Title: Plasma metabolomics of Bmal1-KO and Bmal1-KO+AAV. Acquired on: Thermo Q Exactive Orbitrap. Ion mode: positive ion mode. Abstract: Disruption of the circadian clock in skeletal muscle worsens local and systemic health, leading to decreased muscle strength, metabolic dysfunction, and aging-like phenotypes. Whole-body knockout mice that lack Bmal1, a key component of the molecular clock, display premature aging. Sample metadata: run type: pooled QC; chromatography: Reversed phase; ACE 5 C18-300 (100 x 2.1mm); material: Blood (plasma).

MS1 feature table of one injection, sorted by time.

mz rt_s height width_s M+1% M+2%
434.004 41 5.1e4 2 - -
538.030 41 4.7e4 2 - -
413.265 41 4.6e4 5 - -
165.110 41 4.6e4 5 - -
175.130 41 4.5e4 3 - -
317.127 41 4.0e4 1 - -
193.120 41 3.8e4 4 - -
177.110 41 3.7e4 3 - -
324.960 41 2.9e4 2 - -
248.139 41 2.6e4 1 - -
382.991 41 2.2e5 2 - -
366.017 41 2.0e5 2 - -
558.097 41 1.6e5 2 - -
330.978 41 1.5e5 2 - -
591.046 41 1.3e5 2 - -
522.058 41 1.2e5 2 - -
539.032 41 1.2e5 2 - -
141.989 41 1.1e5 2 - -
106.951 41 9.6e4 2 - -
747.086 41 9.0e4 2 - -
694.072 41 8.1e4 2 - -
642.058 41 8.0e4 2 - -
746.086 41 7.4e4 1 - -
261.990 41 7.1e4 2 - -
349.042 41 7.0e4 2 - -
711.047 41 6.5e4 2 - -
398.964 41 5.7e4 2 - -
763.060 41 5.4e4 1 - -
149.114 41 5.3e4 4 - -
502.992 41 4.7e4 2 - -
555.005 41 4.3e4 1 - -
593.136 41 4.3e4 1 - -
346.952 41 4.0e4 1 - -
762.057 41 4.0e4 1 - -
549.067 41 3.8e4 1 - -
242.925 41 3.7e4 1 - -
618.598 41 3.6e4 1 - -
88.068 41 3.4e4 3 - -
193.002 41 3.2e4 1 - -
751.179 41 3.0e4 1 - -
109.047 41 2.7e4 4 - -
246.016 42 2.1e5 2 - -
611.112 42 2.1e5 2 - -
627.086 42 2.1e5 2 - -
209.976 42 2.1e5 2 - -
543.125 42 2.0e5 2 - -
506.084 42 2.0e5 2 - -
423.124 42 2.0e5 2 - -
663.126 42 2.0e5 2 17 -
214.069 42 1.9e5 2 - -
679.099 42 1.9e5 2 - -
418.030 42 1.8e5 2 - -
177.028 42 1.8e5 2 - -
542.123 42 1.8e5 2 - -
435.005 42 1.7e5 2 - -
662.125 42 1.7e5 2 - -
610.111 42 1.6e5 2 - -
626.085 42 1.5e5 2 - -
647.152 42 1.5e5 2 - -
595.138 42 1.5e5 2 - -
487.018 42 1.5e5 2 - -
129.052 42 1.5e5 3 - -
643.060 42 1.4e5 2 - -
470.044 42 1.4e5 2 - -
695.073 42 1.3e5 2 - -
422.123 42 1.3e5 2 - -
731.113 42 1.3e5 2 - -
646.150 42 1.3e5 2 - -
678.098 42 1.3e5 2 - -
574.071 42 1.3e5 2 - -
314.003 42 1.2e5 2 - -
715.139 42 1.1e5 2 - -
714.138 42 1.1e5 2 - -
730.111 42 1.1e5 2 - -
278.964 42 1.1e5 2 - -
333.069 42 1.0e5 2 - -
126.016 42 9.9e4 2 - -
100.056 42 9.1e4 3 - -
137.019 42 9.0e4 3 - -
123.063 42 8.9e4 4 - -
698.164 42 8.4e4 2 - -
437.096 42 8.0e4 2 - -
317.095 42 7.9e4 2 - -
631.178 42 7.2e4 1 - -
401.056 42 6.9e4 2 - -
783.127 42 6.5e4 2 - -
607.019 42 6.3e4 2 - -
281.055 42 6.3e4 2 - -
381.990 42 6.2e4 2 - -
557.095 42 6.1e4 2 - -
799.099 42 6.1e4 2 - -
486.018 42 6.0e4 2 - -
609.109 42 5.8e4 1 - -
453.070 42 5.6e4 2 - -
661.125 42 5.6e4 2 - -
798.099 42 5.5e4 1 - -
578.163 42 5.4e4 1 - -
592.592 42 5.4e4 1 - -
369.109 42 5.4e4 2 - -
123.099 42 5.3e4 4 - -
